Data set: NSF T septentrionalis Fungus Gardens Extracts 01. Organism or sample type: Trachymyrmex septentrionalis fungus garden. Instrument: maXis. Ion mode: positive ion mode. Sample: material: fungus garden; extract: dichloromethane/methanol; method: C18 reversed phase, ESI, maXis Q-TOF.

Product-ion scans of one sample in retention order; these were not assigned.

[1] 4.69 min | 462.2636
# M/Z	INTENSITY
188.0167	6.5
195.0991	6.9
197.1005	8.4
203.1161	5.9
210.0167	6.3
213.0916	41.7
214.0934	7.0
218.1563	7.7
225.0944	18.6
230.1093	6.4
232.1655	6.9
237.0965	32.0
249.1623	6.4
250.1772	8.5
258.1179	6.5
285.1703	8.0
295.0873	7.3
303.1601	6.2
304.1482	12.8
312.2021	8.5
313.1256	12.5
331.1335	100.0
332.1378	18.3
337.0145	6.2
354.2346	5.7
359.0897	6.0
368.0924	6.7
430.2325	6.8

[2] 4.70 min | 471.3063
# M/Z	INTENSITY
171.1283	20.4
184.1690	25.0
185.1737	21.6
189.1609	20.0
193.0982	19.4
195.0681	19.4
213.0856	28.8
225.0512	24.0
232.9460	21.4
233.1332	19.4
234.0367	18.1
235.0560	20.2
235.1163	21.2
250.1741	17.7
282.0491	33.3
288.0631	18.8
302.1949	28.0
315.1956	18.8
372.1334	28.4
376.1145	17.9
393.2157	20.4
395.1886	18.1
424.3115	79.2
425.3074	51.8
437.1765	19.4
453.2822	20.2
457.1459	17.5
471.3063	100.0

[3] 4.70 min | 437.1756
# M/Z	INTENSITY
189.0707	10.2
195.0817	14.4
198.1055	16.8
211.0760	27.4
213.0897	17.4
217.0992	10.4
221.1308	12.1
223.0733	30.4
225.0932	12.7
236.0919	21.1
257.0950	16.5
289.1244	10.8
301.1267	11.5
313.1212	11.9
317.1214	14.1
329.1181	44.6
331.1323	21.7
335.0988	13.5
343.1353	19.3
348.9693	10.7
369.1285	10.4
385.1678	11.1
407.1543	11.6
419.1593	37.0
420.1704	50.3
421.1584	12.7
425.2331	11.5
437.1735	100.0

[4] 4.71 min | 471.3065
# M/Z	INTENSITY
184.1673	13.5
185.0924	3.4
185.1743	3.7
186.0783	3.5
192.0677	3.2
213.1196	3.5
225.0897	7.7
240.1145	3.7
275.0978	2.5
278.1136	3.0
282.0506	6.0
299.1011	2.5
302.1938	17.8
303.1521	3.3
303.2002	5.6
312.1086	2.7
316.2651	3.3
327.1138	3.8
331.1354	4.2
341.1118	4.1
368.2330	3.2
369.2085	2.6
371.0922	2.5
383.2585	2.9
391.0966	2.7
424.3083	14.9
425.3025	4.7
471.3066	100.0

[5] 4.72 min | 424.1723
# M/Z	INTENSITY
170.1154	14.4
177.0513	3.7
194.0092	100.0
195.0126	8.8
195.0404	3.1
196.0016	10.1
205.0695	3.1
210.0814	2.9
213.0402	3.1
215.1230	3.0
218.1497	3.6
225.0901	5.6
237.0651	3.7
237.0927	5.5
257.1878	27.2
279.0271	3.1
307.1852	3.0
312.9239	3.3
317.1810	3.6
325.2014	3.6
331.2134	3.0
334.1024	3.0
350.2109	3.1
365.2278	4.1
374.1632	3.8
383.1989	3.3
388.0950	8.6
393.0631	3.6

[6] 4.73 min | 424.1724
# M/Z	INTENSITY
170.1213	6.3
171.0706	3.7
176.1188	3.3
194.0086	100.0
194.0539	3.5
195.0073	3.2
196.0022	10.4
197.0909	3.9
214.1259	3.1
216.0939	3.4
220.1711	3.4
225.0975	3.7
237.1274	3.4
247.1036	3.7
257.1841	21.8
258.1842	4.4
266.1250	3.1
271.1241	3.1
281.0802	3.6
298.0527	4.3
304.1693	3.6
317.1228	3.2
341.1228	3.1
343.1245	5.6
390.1359	3.4
406.2504	3.6
419.7928	3.8
422.2676	3.1

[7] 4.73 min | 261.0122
# M/Z	INTENSITY
175.1478	65.7
183.1012	14.7
187.1558	37.5
194.0934	39.7
215.0869	46.7
215.9540	37.0
217.1500	17.9
222.0676	51.6
231.0737	23.4
233.1217	47.8
242.0989	50.5
243.0824	47.8
244.0370	44.0
244.0870	100.0
245.0062	43.5
246.0979	41.8
247.1432	79.9
259.2174	32.6

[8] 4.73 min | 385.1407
# M/Z	INTENSITY
195.0681	6.2
198.1951	5.4
211.1493	5.8
213.1633	5.8
218.1055	4.6
218.1543	100.0
219.1567	15.4
225.0682	5.7
238.0495	4.6
240.1525	4.9
242.1696	6.5
258.0911	6.0
264.1227	4.5
265.1006	4.5
266.1551	6.1
268.0283	8.3
275.0860	5.8
278.1232	4.8
279.0877	7.8
286.0342	25.9
289.1471	6.7
300.1571	6.5
301.1540	5.2
305.1063	5.1
344.9140	5.1
355.0677	4.5
371.2218	5.4
374.7561	4.6

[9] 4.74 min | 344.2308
# M/Z	INTENSITY
175.1192	54.3
176.1212	3.8
185.1036	16.1
189.1024	3.7
203.1181	28.3
210.1470	5.7
217.1698	27.1
227.1739	15.7
231.1853	63.3
232.1900	8.4
233.1650	15.7
234.1740	4.5
239.1511	13.8
243.1497	4.9
245.1642	62.2
246.1718	12.5
259.1806	7.5
261.1586	13.0
271.1440	9.1
271.1758	26.1
273.1590	43.3
287.1768	14.0
288.2031	100.0
289.2107	11.2
297.1848	26.6
298.1901	7.5
299.1392	3.9
316.2004	11.0

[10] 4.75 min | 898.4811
# M/Z	INTENSITY
269.1004	5.2
270.1604	9.2
298.1535	26.7
302.1506	19.6
303.1542	13.5
411.2388	32.7
412.2430	13.8
413.2424	5.7
415.2308	9.5
416.2279	5.2
441.1939	12.1
486.2133	5.8
599.2858	8.0
616.3307	5.4
672.3210	10.5
712.3812	100.0
713.3842	28.5
714.3802	19.7
726.3494	5.8
757.4064	8.8
785.3993	9.4
786.4041	10.3
801.4478	5.2
839.4399	10.5
870.4818	26.3
871.4808	11.5
872.5123	6.0
898.4840	28.5

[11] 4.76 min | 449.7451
# M/Z	INTENSITY
185.0599	6.9
185.0983	7.0
188.0699	19.0
213.0847	7.4
218.1551	15.0
225.0895	100.0
243.0979	25.5
244.0979	7.4
255.0757	9.9
269.1072	12.1
270.1598	93.7
271.1632	36.0
298.1579	46.5
299.1555	12.1
302.1536	12.6
307.1985	9.2
324.1915	30.6
331.1259	13.2
334.1115	8.5
342.2138	21.1
343.1360	7.2
344.1447	11.5
344.2318	8.0
369.2296	8.1
411.2419	28.4
412.2487	11.2
441.1887	19.1
442.1962	8.7

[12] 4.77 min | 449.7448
# M/Z	INTENSITY
188.0713	10.9
197.0931	6.1
205.0971	6.2
213.0888	6.0
218.1533	35.2
219.1564	9.4
225.0905	40.5
226.0957	9.5
227.1784	9.1
270.1601	100.0
271.1624	37.5
286.1546	6.4
298.1523	47.3
299.1553	10.1
302.1499	19.0
303.1528	7.1
324.1966	13.6
327.1104	7.7
331.1346	14.2
342.2069	16.4
344.1419	8.8
347.1539	5.7
369.2277	6.0
411.2378	29.4
412.2421	10.0
430.2277	6.7
431.2343	10.0
441.1909	28.1
